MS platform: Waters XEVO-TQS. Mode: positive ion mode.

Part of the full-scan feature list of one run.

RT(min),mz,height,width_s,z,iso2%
3.52,217.320,2.2e6,29,-,-
3.55,224.044,3.5e6,22,-,-
3.55,327.010,3.5e6,24,-,-
3.55,113.897,3.4e6,80,-,-
3.55,219.305,3.3e6,24,-,-
3.55,217.192,3.3e6,41,-,-
3.55,296.211,2.5e6,35,-,-
3.55,234.802,2.4e6,37,-,-
3.55,293.970,2.2e6,16,-,-
3.55,55.937,1.8e6,14,-,-
3.59,194.203,3.8e6,61,-,-
3.59,195.099,3.2e6,53,-,-
3.59,224.172,3.1e6,39,-,-
3.59,195.164,3.0e6,29,-,-
3.59,149.376,2.7e6,37,-,-
3.59,237.043,2.5e6,12,-,-
3.59,113.192,2.5e6,20,-,-
3.59,178.898,2.5e6,14,-,-
3.59,281.547,2.3e6,24,-,-
3.62,198.878,3.2e6,67,-,-
3.62,235.058,2.8e6,31,-,-
3.62,295.891,2.7e6,29,-,-
3.62,234.866,2.7e6,45,-,-
3.62,148.543,2.2e6,22,-,-
3.65,239.093,3.8e6,41,-,-
3.65,218.857,3.8e6,55,-,-
3.65,236.915,3.1e6,16,-,-
3.65,129.075,2.6e6,73,-,-
3.65,118.316,2.4e6,29,-,-
3.65,128.626,2.2e6,14,-,-
3.65,278.282,2.1e6,18,-,-
3.69,283.084,2.5e6,47,-,-
3.69,217.000,2.2e6,14,-,-
3.69,117.675,2.2e6,29,-,-
3.72,150.336,3.0e6,59,-,-
3.72,149.760,2.8e6,35,-,-
3.72,158.021,2.5e6,22,-,-
3.72,138.873,2.0e6,31,-,-
3.79,198.942,3.5e6,69,-,-
3.79,176.977,3.0e6,71,-,-
